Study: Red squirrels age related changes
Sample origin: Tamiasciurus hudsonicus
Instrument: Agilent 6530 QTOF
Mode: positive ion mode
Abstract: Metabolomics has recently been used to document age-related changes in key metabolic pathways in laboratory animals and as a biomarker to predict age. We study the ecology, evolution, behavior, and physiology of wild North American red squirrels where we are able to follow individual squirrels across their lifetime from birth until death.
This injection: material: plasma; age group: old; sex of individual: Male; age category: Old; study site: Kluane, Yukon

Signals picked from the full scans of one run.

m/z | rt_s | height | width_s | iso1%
427.110 | 91 | 4.2e3 | 16 | -
432.237 | 92 | 3.8e3 | 9 | 38
176.068 | 92 | 5.7e3 | 9 | 11
561.156 | 94 | 4.7e3 | 20 | 17
292.074 | 96 | 8.8e3 | 22 | -
308.049 | 96 | 3.3e3 | 9 | -
278.125 | 98 | 6.5e3 | 6 | 24
447.193 | 98 | 3.4e3 | 5 | -
144.102 | 98 | 1.4e4 | 13 | 12
189.075 | 101 | 3.4e3 | 8 | -
194.117 | 102 | 3.4e3 | 52 | -
175.048 | 103 | 8.1e3 | 12 | -
130.071 | 104 | 5.4e3 | 7 | -
72.081 | 106 | 3.4e3 | 48 | -
221.093 | 106 | 5.4e3 | 4 | -
296.197 | 106 | 3.9e3 | 7 | -
203.068 | 106 | 3.8e3 | 4 | -
166.048 | 107 | 2.9e3 | 7 | -
144.065 | 108 | 4.5e3 | 5 | -
186.112 | 108 | 4.4e3 | 11 | -
178.110 | 109 | 4.5e3 | 9 | -
268.105 | 109 | 1.3e4 | 9 | -
189.008 | 109 | 3.1e3 | 7 | -
221.091 | 110 | 6.9e3 | 10 | -
293.244 | 110 | 1.5e4 | 10 | 22
154.061 | 110 | 6.4e3 | 7 | -
443.128 | 111 | 4.0e3 | 5 | 25
307.044 | 112 | 3.0e3 | 3 | -
294.155 | 113 | 1.2e4 | 12 | 18
552.181 | 113 | 6.6e3 | 4 | 27
58.066 | 116 | 6.0e3 | 8 | 7
145.034 | 116 | 5.5e3 | 7 | -
307.047 | 117 | 3.1e3 | 4 | -
276.144 | 117 | 3.6e3 | 12 | -
61.040 | 121 | 3.4e3 | 31 | -
262.165 | 122 | 1.3e4 | 6 | 18
203.055 | 123 | 4.5e3 | 31 | -
182.985 | 123 | 4.3e3 | 46 | -
212.092 | 123 | 5.1e3 | 6 | 19
230.136 | 123 | 4.3e3 | 5 | -
